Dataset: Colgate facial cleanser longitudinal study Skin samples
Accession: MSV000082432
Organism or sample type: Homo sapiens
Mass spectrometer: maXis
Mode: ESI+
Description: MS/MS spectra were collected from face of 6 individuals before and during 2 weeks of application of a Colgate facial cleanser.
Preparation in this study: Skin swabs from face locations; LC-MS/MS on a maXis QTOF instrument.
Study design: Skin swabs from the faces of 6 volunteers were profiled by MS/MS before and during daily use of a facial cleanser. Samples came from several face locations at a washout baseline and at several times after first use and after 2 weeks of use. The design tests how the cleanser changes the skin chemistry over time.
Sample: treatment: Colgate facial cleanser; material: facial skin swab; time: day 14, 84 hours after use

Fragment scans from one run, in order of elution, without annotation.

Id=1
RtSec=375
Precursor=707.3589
83.0472 : 1%
109.1039 : 1%
133.0904 : 1%
240.1068 : 1%
335.1224 : 1%
337.1628 : 1%
463.3025 : 1%
543.3961 : 1%
583.3706 : 1%
587.4153 : 10%
588.4257 : 3%
589.4153 : 1%
590.4303 : 1%
605.4252 : 1%
606.4220 : 1%
607.4601 : 1%
627.4745 : 1%
707.3645 : 100%

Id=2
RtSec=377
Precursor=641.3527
117.0913 : 4%
133.0860 : 3%
177.1072 : 6%
209.1162 : 3%
227.1998 : 16%
228.2050 : 6%
235.1569 : 4%
237.2198 : 4%
294.2232 : 4%
307.1566 : 4%
339.1249 : 4%
343.2165 : 5%
452.2134 : 3%
472.2875 : 4%
561.3945 : 100%
562.3990 : 43%
563.4000 : 11%
604.3904 : 3%

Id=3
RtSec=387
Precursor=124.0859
123.0775 : 8%
123.9641 : 33%
124.0865 : 100%

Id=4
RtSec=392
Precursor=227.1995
95.0845 : 10%
97.0708 : 11%
99.0871 : 10%
109.0993 : 12%
111.0763 : 9%
111.1160 : 8%
115.0751 : 12%
121.1043 : 9%
129.0947 : 12%
135.1159 : 24%
139.1156 : 13%
143.1096 : 9%
153.1301 : 10%
171.1483 : 8%
185.1445 : 8%
191.1819 : 68%
209.1941 : 100%
210.1968 : 20%

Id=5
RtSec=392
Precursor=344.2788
106.0550 : 28%
117.0520 : 71%
123.1139 : 25%
125.0563 : 27%
135.1193 : 31%
139.1052 : 30%
147.1253 : 30%
163.0745 : 30%
164.0812 : 24%
191.1758 : 25%
195.1395 : 23%
239.2319 : 29%
240.2338 : 100%
263.2364 : 29%
296.2238 : 22%
322.2299 : 25%
342.1842 : 25%
342.2606 : 33%

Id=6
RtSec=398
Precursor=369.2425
117.0496 : 3%
120.0689 : 3%
124.0837 : 3%
149.0972 : 2%
229.1420 : 3%
233.0318 : 2%
261.2389 : 4%
268.2502 : 2%
275.1970 : 1%
279.1967 : 2%
307.2252 : 2%
327.0806 : 12%
328.0840 : 3%
352.3013 : 3%
367.2835 : 12%
369.2404 : 100%

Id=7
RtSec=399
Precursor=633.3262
178.1131 : 6%
239.0971 : 6%
265.1713 : 8%
291.1207 : 5%
291.2348 : 5%
309.2092 : 5%
311.1917 : 5%
314.2298 : 6%
321.2288 : 5%
336.1470 : 6%
346.2517 : 6%
365.2566 : 6%
366.2972 : 12%
513.3754 : 17%
514.3787 : 9%
553.4283 : 26%
554.4305 : 8%
633.3259 : 100%

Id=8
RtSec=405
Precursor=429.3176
99.0457 : 9%
123.0825 : 8%
133.0848 : 9%
166.0741 : 6%
203.1220 : 6%
205.1006 : 6%
237.1982 : 9%
245.0458 : 8%
311.2588 : 5%
324.3232 : 18%
328.1595 : 6%
347.3160 : 5%
361.2625 : 6%
369.2915 : 5%
427.2061 : 7%
427.3569 : 13%
427.3842 : 12%
429.3226 : 100%

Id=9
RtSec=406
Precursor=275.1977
258.2041 : 11%
275.1982 : 100%

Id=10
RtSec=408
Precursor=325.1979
99.0431 : 18%
182.1292 : 10%
187.1494 : 16%
237.2178 : 16%
259.2415 : 7%
277.2131 : 5%
299.1305 : 16%
299.2522 : 8%
306.2412 : 13%
307.2574 : 10%
322.1503 : 8%
323.2766 : 32%
325.1936 : 100%

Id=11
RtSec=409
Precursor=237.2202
93.0691 : 16%
109.1000 : 14%
111.0801 : 14%
121.0979 : 12%
127.1079 : 15%
135.1159 : 9%
137.1310 : 18%
147.1145 : 15%
149.1257 : 20%
153.1229 : 9%
185.0066 : 17%
219.2133 : 11%
220.2126 : 11%
235.2036 : 6%
237.2165 : 100%

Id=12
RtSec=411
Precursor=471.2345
85.0291 : 2%
89.0563 : 1%
142.9417 : 1%
177.1152 : 1%
195.1225 : 5%
201.1593 : 1%
215.1096 : 1%
352.2819 : 1%
377.3315 : 1%
391.2750 : 3%
391.3419 : 29%
392.3549 : 7%
395.1470 : 1%
406.3127 : 1%
433.1783 : 1%
454.3313 : 1%
464.8167 : 1%
471.2372 : 100%

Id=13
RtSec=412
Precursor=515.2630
107.0867 : 2%
153.0333 : 1%
169.1535 : 2%
178.9977 : 2%
199.9814 : 2%
201.1648 : 1%
219.2000 : 1%
221.1284 : 1%
225.1968 : 1%
277.2119 : 1%
391.2802 : 1%
392.3128 : 1%
395.3109 : 2%
435.3647 : 1%
453.3297 : 1%
499.3820 : 2%
513.3524 : 11%
515.2609 : 100%

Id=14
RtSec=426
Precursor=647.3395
107.0901 : 2%
133.0848 : 4%
177.1141 : 1%
221.1371 : 2%
256.2654 : 2%
286.2807 : 2%
329.3020 : 2%
347.2574 : 3%
348.2589 : 2%
371.2271 : 4%
479.3188 : 2%
499.3554 : 2%
527.3860 : 6%
528.3862 : 4%
567.4456 : 16%
568.4445 : 7%
645.4152 : 1%
647.3372 : 100%

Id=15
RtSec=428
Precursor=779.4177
195.0575 : 1%
239.0875 : 1%
281.2428 : 1%
283.1129 : 1%
389.2307 : 1%
437.1914 : 1%
615.4434 : 1%
659.4659 : 13%
660.4718 : 4%
661.4726 : 1%
678.4821 : 2%
679.4863 : 2%
680.4933 : 1%
699.5286 : 2%
700.5396 : 1%
776.4886 : 1%
777.4698 : 1%
779.4173 : 100%

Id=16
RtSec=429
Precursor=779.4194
177.1138 : 2%
239.0930 : 1%
371.2290 : 1%
389.2409 : 1%
389.9606 : 1%
441.2245 : 3%
615.4378 : 2%
659.4755 : 10%
660.4650 : 2%
661.4886 : 1%
677.4775 : 1%
678.4778 : 2%
679.4936 : 3%
693.9905 : 1%
699.5187 : 3%
700.5331 : 2%
777.4944 : 4%
779.4194 : 100%

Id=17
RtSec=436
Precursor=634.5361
116.0675 : 4%
198.2256 : 4%
304.2607 : 32%
305.2620 : 10%
309.1466 : 5%
325.1344 : 4%
327.1565 : 6%
335.2132 : 4%
335.2551 : 7%
337.1120 : 5%
350.2764 : 13%
353.1877 : 6%
353.2661 : 100%
354.2697 : 28%
357.2305 : 4%
379.1944 : 4%
631.4109 : 6%
632.4116 : 8%

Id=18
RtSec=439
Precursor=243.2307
89.0626 : 9%
98.0643 : 7%
103.0730 : 9%
107.0865 : 8%
113.0961 : 7%
201.1789 : 10%
224.2131 : 6%
226.2148 : 6%
243.2289 : 100%

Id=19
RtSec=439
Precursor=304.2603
97.1020 : 90%
105.0722 : 93%
121.0984 : 56%
133.0806 : 69%
172.1980 : 72%
181.1210 : 64%
191.1869 : 100%
195.1375 : 48%
205.1611 : 59%
219.1811 : 53%
220.0999 : 99%
221.1514 : 76%
224.1811 : 81%
269.2242 : 41%
282.1077 : 42%

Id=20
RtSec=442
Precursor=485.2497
109.0993 : 1%
123.1111 : 1%
125.1301 : 2%
142.9389 : 2%
195.1183 : 2%
225.2198 : 18%
226.2233 : 2%
243.2305 : 10%
244.2345 : 1%
261.2385 : 2%
361.2725 : 1%
405.2971 : 1%
405.3557 : 15%
406.3568 : 5%
407.3608 : 1%
483.3512 : 1%
483.3824 : 3%
485.2505 : 100%

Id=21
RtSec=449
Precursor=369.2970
95.0524 : 4%
107.0840 : 3%
122.1094 : 4%
175.1502 : 2%
190.9994 : 4%
255.0834 : 3%
268.2805 : 3%
281.1331 : 3%
287.2734 : 3%
296.3281 : 2%
307.2656 : 2%
350.2729 : 3%
367.1252 : 3%
367.1609 : 4%
367.2068 : 2%
367.2794 : 33%
367.3365 : 3%
369.2944 : 100%

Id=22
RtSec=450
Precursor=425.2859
97.0642 : 6%
118.0712 : 6%
123.0784 : 6%
123.1214 : 5%
133.0792 : 5%
141.0860 : 9%
149.1161 : 6%
193.1173 : 8%
195.0970 : 6%
239.2377 : 4%
283.2658 : 6%
333.2402 : 4%
355.3114 : 6%
367.2710 : 6%
403.0938 : 5%
421.2551 : 5%
423.3128 : 17%
425.2864 : 100%

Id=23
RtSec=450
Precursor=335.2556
133.1021 : 3%
147.1177 : 2%
149.0223 : 2%
163.1104 : 2%
165.1234 : 1%
183.0318 : 2%
193.1264 : 1%
214.1170 : 2%
245.2365 : 2%
251.2366 : 2%
271.2452 : 2%
277.1476 : 2%
277.2109 : 2%
287.2346 : 4%
295.1088 : 2%
333.2322 : 2%
333.2715 : 3%
335.2541 : 100%

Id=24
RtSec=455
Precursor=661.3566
181.1026 : 1%
195.0594 : 1%
265.1050 : 1%
276.1598 : 1%
287.1407 : 1%
332.2402 : 1%
343.1577 : 1%
347.2527 : 1%
361.2640 : 1%
541.4044 : 10%
542.4106 : 3%
557.3912 : 1%
581.4043 : 1%
581.4549 : 3%
582.3908 : 1%
582.4558 : 1%
659.4489 : 1%
661.3553 : 100%

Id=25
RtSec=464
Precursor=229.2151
103.0739 : 11%
117.0906 : 12%
137.0927 : 14%
139.0400 : 12%
145.1193 : 19%
201.1844 : 26%
212.2364 : 15%
220.1967 : 12%
225.2705 : 3%
229.2131 : 100%

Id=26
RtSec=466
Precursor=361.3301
85.0994 : 13%
89.0589 : 13%
99.1141 : 4%
107.0687 : 6%
111.1153 : 4%
133.0844 : 15%
151.0958 : 100%
152.1011 : 4%
163.0707 : 5%
211.2432 : 7%
255.2604 : 8%
268.2752 : 4%
269.2603 : 4%
300.3070 : 5%
341.2581 : 6%
342.3085 : 5%
359.2697 : 11%
361.3351 : 57%

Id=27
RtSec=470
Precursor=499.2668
124.0863 : 4%
167.0750 : 3%
219.1270 : 3%
227.1219 : 3%
244.1490 : 3%
256.9831 : 2%
266.1223 : 3%
357.2368 : 3%
381.2666 : 2%
397.3347 : 3%
399.2860 : 5%
413.2955 : 4%
419.3577 : 3%
437.2799 : 2%
456.3957 : 3%
496.3585 : 3%
497.3644 : 11%
499.2641 : 100%

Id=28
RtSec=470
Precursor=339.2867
111.1231 : 11%
142.1224 : 9%
157.1196 : 12%
163.1446 : 15%
172.9924 : 13%
192.1441 : 18%
193.0943 : 11%
245.2294 : 8%
258.1864 : 10%
265.1128 : 9%
293.2404 : 15%
307.2599 : 20%
319.3019 : 10%
321.2274 : 13%
337.1048 : 100%
337.1705 : 8%
337.3147 : 9%
339.2831 : 87%

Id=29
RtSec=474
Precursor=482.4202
141.1685 : 10%
168.1429 : 6%
255.1561 : 6%
266.2437 : 8%
269.1729 : 8%
271.2673 : 7%
280.2586 : 6%
290.1763 : 7%
304.2369 : 6%
323.2159 : 5%
368.1900 : 6%
398.3294 : 6%
437.2332 : 10%
447.3922 : 7%
462.4105 : 10%
465.3740 : 6%
480.4353 : 7%
482.4217 : 100%

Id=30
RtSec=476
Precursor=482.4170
85.0269 : 11%
149.0923 : 14%
149.1313 : 15%
197.1147 : 15%
200.0993 : 10%
201.1157 : 11%
233.1518 : 16%
239.1616 : 10%
295.1474 : 11%
309.1093 : 10%
321.3206 : 11%
367.1757 : 10%
381.3035 : 11%
430.0572 : 10%
466.3625 : 15%
480.3414 : 18%
480.4556 : 22%
482.4209 : 100%

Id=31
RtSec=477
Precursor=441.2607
86.0956 : 2%
99.1079 : 3%
115.1056 : 3%
117.0889 : 5%
143.1069 : 4%
158.1075 : 2%
159.1377 : 3%
173.1501 : 2%
175.1113 : 3%
175.1332 : 5%
191.1706 : 4%
216.1884 : 3%
233.1741 : 3%
263.2347 : 3%
280.1184 : 2%
311.3157 : 3%
439.3185 : 6%
441.2590 : 100%

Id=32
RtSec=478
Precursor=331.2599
177.1635 : 16%
189.1333 : 20%
207.1200 : 16%
250.2203 : 12%
251.0070 : 13%
276.2322 : 12%
296.2531 : 11%
311.2975 : 16%
314.2747 : 15%
314.3130 : 8%
329.1595 : 17%
329.1908 : 12%
331.2573 : 100%

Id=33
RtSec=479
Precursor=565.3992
135.0761 : 30%
151.1023 : 26%
177.1098 : 23%
255.2105 : 23%
256.2510 : 27%
265.0602 : 29%
282.2780 : 38%
285.2314 : 28%
287.2426 : 23%
293.2035 : 28%
295.2029 : 23%
309.1707 : 23%
357.2472 : 31%
396.2288 : 27%
485.3888 : 52%
548.3966 : 35%
563.3956 : 69%
565.3981 : 100%

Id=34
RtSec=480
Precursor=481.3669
85.0242 : 13%
87.0439 : 15%
109.0999 : 16%
125.0959 : 19%
167.0701 : 11%
181.0738 : 14%
223.1239 : 40%
224.1400 : 11%
253.1227 : 14%
255.1614 : 17%
285.2567 : 11%
296.2324 : 14%
382.2787 : 12%
445.3654 : 14%
463.3310 : 19%
479.1007 : 12%
479.3589 : 78%
481.3656 : 100%

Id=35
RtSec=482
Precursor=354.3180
95.0877 : 25%
101.0724 : 20%
101.1004 : 24%
111.0764 : 16%
113.0936 : 20%
131.0832 : 27%
135.0780 : 24%
139.1089 : 16%
141.1256 : 22%
151.1494 : 18%
279.2761 : 18%
307.2559 : 71%
308.2688 : 25%
313.2892 : 29%
331.2997 : 66%
332.2998 : 34%
352.2914 : 21%
354.3135 : 100%

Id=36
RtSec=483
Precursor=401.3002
164.1509 : 12%
201.0649 : 7%
221.1499 : 12%
239.1308 : 8%
244.1221 : 5%
257.1442 : 9%
261.0637 : 6%
263.1989 : 9%
325.1478 : 5%
325.3105 : 7%
360.1832 : 6%
383.3307 : 8%
398.3708 : 4%
399.2334 : 11%
401.3033 : 100%

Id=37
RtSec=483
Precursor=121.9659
103.9549 : 10%
104.9704 : 2%
121.9654 : 100%

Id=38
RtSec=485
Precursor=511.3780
159.1181 : 19%
161.1297 : 19%
175.1478 : 36%
177.1622 : 27%
187.1510 : 37%
189.1633 : 56%
197.1956 : 23%
201.1633 : 29%
203.1785 : 100%
221.1139 : 21%
241.1977 : 29%
244.2240 : 24%
251.2043 : 20%
392.3410 : 24%
451.3611 : 88%
452.3520 : 38%
509.3561 : 41%
511.3836 : 83%

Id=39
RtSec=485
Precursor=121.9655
93.0694 : 3%
95.0599 : 4%
103.9553 : 10%
121.9664 : 100%

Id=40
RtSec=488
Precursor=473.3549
99.0790 : 6%
115.0765 : 5%
115.1104 : 26%
117.0895 : 100%
118.0937 : 12%
173.1536 : 29%
175.1304 : 43%
176.1340 : 8%
177.1087 : 6%
177.1222 : 5%
231.1929 : 6%
233.1743 : 55%
234.1802 : 9%
235.1986 : 5%
291.2221 : 14%
349.2581 : 7%
425.3248 : 13%
471.3335 : 6%

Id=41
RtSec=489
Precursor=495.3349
115.1111 : 79%
131.0857 : 33%
135.0435 : 52%
135.0799 : 46%
151.0396 : 33%
219.2166 : 34%
221.1137 : 32%
252.2373 : 49%
278.1049 : 33%
280.2545 : 53%
295.2991 : 46%
321.3227 : 48%
437.3222 : 37%
476.4525 : 34%
477.3586 : 44%
493.2201 : 37%
493.3463 : 100%
493.5327 : 38%

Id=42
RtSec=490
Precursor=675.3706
93.0734 : 3%
109.0616 : 3%
141.0902 : 3%
151.1114 : 3%
175.1311 : 7%
198.0782 : 3%
209.1128 : 3%
221.1340 : 4%
233.1751 : 5%
283.1562 : 3%
283.2621 : 6%
555.4180 : 9%
556.4061 : 3%
571.4123 : 4%
615.4941 : 3%
671.9282 : 3%
673.4628 : 5%
675.3732 : 100%

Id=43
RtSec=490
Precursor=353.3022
82.0247 : 7%
99.0605 : 7%
109.1003 : 10%
125.0918 : 12%
128.1075 : 7%
165.1250 : 8%
218.0424 : 11%
278.2477 : 7%
293.2136 : 5%
297.1949 : 6%
312.3185 : 2%
331.2967 : 26%
332.2989 : 11%
337.1680 : 7%
351.2582 : 8%
353.2986 : 100%

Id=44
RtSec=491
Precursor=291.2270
252.1050 : 11%
291.2303 : 100%

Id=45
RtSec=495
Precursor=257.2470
103.0751 : 4%
111.1160 : 2%
117.0958 : 3%
153.1234 : 2%
157.1158 : 2%
167.0700 : 3%
205.1994 : 3%
210.2001 : 1%
229.2189 : 12%
238.1923 : 2%
247.2297 : 11%
257.2506 : 100%

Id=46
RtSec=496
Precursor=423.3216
81.0670 : 12%
96.0883 : 11%
109.1020 : 9%
121.0967 : 9%
179.0654 : 10%
191.1818 : 12%
207.0951 : 10%
217.1924 : 10%
219.1810 : 10%
263.2316 : 10%
286.1841 : 15%
396.2332 : 10%
405.3301 : 9%
407.3579 : 15%
421.2270 : 20%
421.3078 : 17%
421.3818 : 18%
423.3188 : 100%

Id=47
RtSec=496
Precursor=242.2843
113.1335 : 14%
155.0101 : 6%
242.2813 : 100%

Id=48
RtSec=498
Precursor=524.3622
81.0321 : 4%
99.0827 : 5%
111.0791 : 3%
115.1121 : 12%
117.0905 : 3%
173.1544 : 15%
214.1589 : 3%
231.1944 : 5%
272.1440 : 2%
311.1173 : 3%
311.2092 : 3%
359.2775 : 3%
371.2469 : 4%
429.2853 : 3%
445.2764 : 2%
513.3671 : 2%
516.8716 : 3%
524.3616 : 100%

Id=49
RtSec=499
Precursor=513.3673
81.0320 : 18%
101.0934 : 11%
115.1119 : 52%
116.1156 : 13%
117.0911 : 23%
173.1524 : 100%
174.1575 : 13%
175.1286 : 15%
185.1287 : 7%
231.1950 : 26%
233.1748 : 24%
243.1740 : 7%
257.2460 : 18%
289.2333 : 18%
307.2501 : 9%
311.2279 : 8%
371.2401 : 15%
429.2845 : 13%

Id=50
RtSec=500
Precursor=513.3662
81.0308 : 24%
101.0956 : 7%
115.1109 : 61%
117.0900 : 39%
173.1530 : 100%
174.1559 : 11%
175.1312 : 16%
185.1333 : 10%
193.1451 : 9%
214.1539 : 10%
231.1952 : 35%
233.1725 : 14%
249.2106 : 7%
289.2277 : 7%
369.2621 : 6%
371.2335 : 6%
427.3043 : 8%
429.2843 : 18%

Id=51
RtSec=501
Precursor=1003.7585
115.1100 : 24%
117.0894 : 7%
173.1524 : 100%
175.1283 : 8%
191.1631 : 8%
231.1964 : 64%
232.1965 : 9%
233.1745 : 8%
249.2040 : 19%
289.2344 : 25%
291.2188 : 7%
307.2480 : 9%
347.2777 : 8%
349.2565 : 11%
365.2843 : 6%
405.3195 : 6%
999.7087 : 7%
1003.7543 : 9%

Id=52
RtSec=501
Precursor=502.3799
99.0776 : 6%
115.1113 : 72%
117.0906 : 100%
118.0931 : 11%
119.0916 : 6%
173.1194 : 5%
173.1545 : 59%
174.1587 : 10%
175.1323 : 56%
176.1351 : 13%
231.1584 : 7%
231.1982 : 10%
233.1740 : 77%
234.1764 : 9%
291.2206 : 16%
310.2260 : 7%
407.3096 : 7%
483.3540 : 5%

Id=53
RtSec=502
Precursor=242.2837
224.0746 : 6%
242.2842 : 100%

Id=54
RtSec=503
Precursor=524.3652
97.1044 : 34%
105.0685 : 30%
115.0765 : 22%
147.1189 : 18%
163.1129 : 30%
174.1626 : 27%
182.0883 : 23%
207.0324 : 18%
231.1946 : 18%
236.2287 : 17%
245.1597 : 26%
267.2527 : 18%
323.2651 : 17%
445.2252 : 18%
467.2841 : 26%
506.4485 : 21%
521.3432 : 20%
524.3603 : 100%

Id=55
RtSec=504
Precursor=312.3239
97.1050 : 24%
237.0787 : 12%
237.2161 : 16%
238.2704 : 5%
270.2658 : 26%
273.7639 : 5%
312.3221 : 100%

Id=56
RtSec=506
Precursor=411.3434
101.0626 : 3%
119.0869 : 2%
127.1115 : 2%
129.0946 : 3%
157.1068 : 3%
161.0965 : 3%
189.0217 : 2%
247.1713 : 2%
276.1648 : 2%
297.2610 : 1%
301.1420 : 7%
337.3356 : 3%
338.3406 : 2%
369.1637 : 2%
393.3228 : 3%
395.2107 : 2%
409.1857 : 1%
411.3453 : 100%

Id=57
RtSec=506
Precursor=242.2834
197.1796 : 5%
242.2835 : 100%

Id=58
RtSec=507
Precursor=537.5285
117.0925 : 6%
129.0539 : 5%
173.1580 : 18%
253.2604 : 4%
266.2515 : 4%
272.2564 : 6%
281.2978 : 20%
282.2788 : 100%
283.2836 : 15%
289.2121 : 4%
291.2159 : 5%
299.3053 : 17%
300.3039 : 8%
326.3055 : 4%
495.3076 : 7%
496.3084 : 7%
520.4720 : 8%
535.3839 : 4%

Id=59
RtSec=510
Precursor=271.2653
107.0828 : 9%
117.0874 : 11%
137.0597 : 11%
167.1336 : 5%
173.1518 : 8%
187.1614 : 6%
216.1782 : 8%
230.1392 : 4%
240.2292 : 5%
243.2299 : 100%
243.7965 : 4%
244.2348 : 14%
261.1809 : 5%
261.2423 : 40%
271.2627 : 99%

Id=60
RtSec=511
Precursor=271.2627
95.0809 : 6%
111.0787 : 37%
117.0869 : 44%
120.0880 : 29%
228.2362 : 34%
243.2305 : 100%
247.2265 : 32%

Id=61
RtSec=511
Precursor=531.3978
99.0800 : 7%
101.0954 : 4%
115.0754 : 8%
115.1110 : 63%
116.1136 : 3%
117.0903 : 100%
118.0920 : 4%
173.1175 : 3%
173.1535 : 51%
174.1580 : 4%
175.1329 : 67%
176.1370 : 7%
231.1961 : 4%
233.1759 : 30%
234.1685 : 3%
291.2140 : 18%
349.2423 : 5%
349.2645 : 5%

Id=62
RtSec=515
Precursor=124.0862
105.9528 : 1%
124.0860 : 100%

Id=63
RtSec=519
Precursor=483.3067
124.0881 : 7%
193.0838 : 6%
207.1351 : 8%
214.1514 : 3%
250.0992 : 6%
297.2588 : 4%
328.3063 : 7%
345.2113 : 3%
423.2022 : 3%
462.4322 : 4%
477.7366 : 4%
480.3584 : 5%
481.2458 : 4%
481.3666 : 3%
483.3055 : 100%

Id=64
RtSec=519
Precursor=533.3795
131.0721 : 6%
173.1501 : 15%
174.1532 : 6%
175.1327 : 6%
233.1802 : 6%
251.1910 : 5%
251.2554 : 5%
254.2297 : 5%
254.2610 : 11%
262.2507 : 7%
277.1054 : 7%
280.2625 : 28%
296.2536 : 14%
298.2688 : 9%
299.2772 : 5%
374.2662 : 7%
385.2580 : 6%
533.3788 : 100%

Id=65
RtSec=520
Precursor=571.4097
81.0311 : 16%
115.1110 : 62%
117.0902 : 32%
173.1526 : 100%
174.1575 : 7%
175.1319 : 20%
185.1334 : 21%
214.1549 : 30%
231.1946 : 30%
233.1740 : 26%
243.1757 : 17%
272.1965 : 18%
289.2379 : 8%
311.2222 : 7%
347.2785 : 6%
429.2813 : 12%
487.3280 : 7%
552.4973 : 11%

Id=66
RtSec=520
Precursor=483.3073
117.0919 : 100%
123.0778 : 45%
181.0838 : 45%
189.1385 : 34%
196.1415 : 34%
201.1442 : 41%
201.2107 : 30%
203.1312 : 26%
255.1673 : 42%
259.1612 : 28%
363.2345 : 29%
369.1858 : 46%
466.3576 : 27%
480.5161 : 53%
481.2404 : 26%
481.3394 : 27%
481.4231 : 48%
481.5260 : 27%

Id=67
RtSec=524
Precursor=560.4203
99.0785 : 7%
101.0930 : 7%
115.0745 : 14%
115.1104 : 58%
116.1137 : 7%
117.0901 : 100%
118.0926 : 7%
173.1525 : 86%
174.1550 : 7%
175.1320 : 71%
176.1358 : 9%
231.1964 : 5%
233.1737 : 45%
234.1830 : 6%
291.2145 : 20%
349.2566 : 9%
350.2580 : 4%
407.3017 : 4%

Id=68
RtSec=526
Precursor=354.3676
123.0478 : 6%
236.1226 : 4%
276.2740 : 2%
284.2956 : 6%
292.2330 : 6%
311.1742 : 6%
314.3056 : 2%
337.3549 : 6%
338.2379 : 4%
352.3020 : 4%
354.3683 : 100%

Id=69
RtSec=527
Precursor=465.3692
131.0803 : 70%
135.1184 : 91%
163.0734 : 88%
172.1425 : 24%
179.1019 : 92%
193.1274 : 100%
220.1346 : 66%
223.0643 : 69%
251.2697 : 57%
257.2135 : 31%
272.2642 : 49%
279.2632 : 55%
299.0636 : 54%
383.3138 : 74%
399.3221 : 53%
446.3003 : 50%
447.3814 : 86%
462.3496 : 70%

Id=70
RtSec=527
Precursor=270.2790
125.0606 : 13%
149.1231 : 4%
172.1706 : 14%
228.2337 : 13%
270.2823 : 100%

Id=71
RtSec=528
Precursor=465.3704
99.0416 : 61%
123.1106 : 14%
126.0999 : 36%
133.1082 : 23%
137.1337 : 21%
148.1173 : 25%
193.1176 : 40%
209.1539 : 38%
224.0599 : 16%
291.2550 : 21%
299.0709 : 20%
299.0935 : 30%
409.9184 : 24%
420.3231 : 16%
444.4082 : 29%
445.3143 : 19%
463.3833 : 20%
465.3760 : 100%

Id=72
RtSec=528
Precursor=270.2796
123.0836 : 15%
179.0668 : 15%
219.2041 : 7%
228.2225 : 7%
270.2756 : 100%

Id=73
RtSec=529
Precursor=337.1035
99.0810 : 5%
135.1177 : 9%
197.1919 : 6%
223.1958 : 5%
266.0941 : 9%
281.1379 : 10%
296.2254 : 6%
321.3123 : 6%
322.3199 : 7%
335.1776 : 7%
337.1045 : 100%

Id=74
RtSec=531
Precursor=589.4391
101.0965 : 8%
115.0761 : 11%
115.1112 : 56%
116.1142 : 8%
117.0908 : 100%
118.0960 : 6%
157.1233 : 4%
173.1533 : 77%
174.1574 : 8%
175.1323 : 64%
176.1370 : 8%
231.1941 : 10%
233.1745 : 40%
234.1769 : 7%
291.2166 : 20%
292.2200 : 6%
349.2567 : 8%
407.3047 : 5%
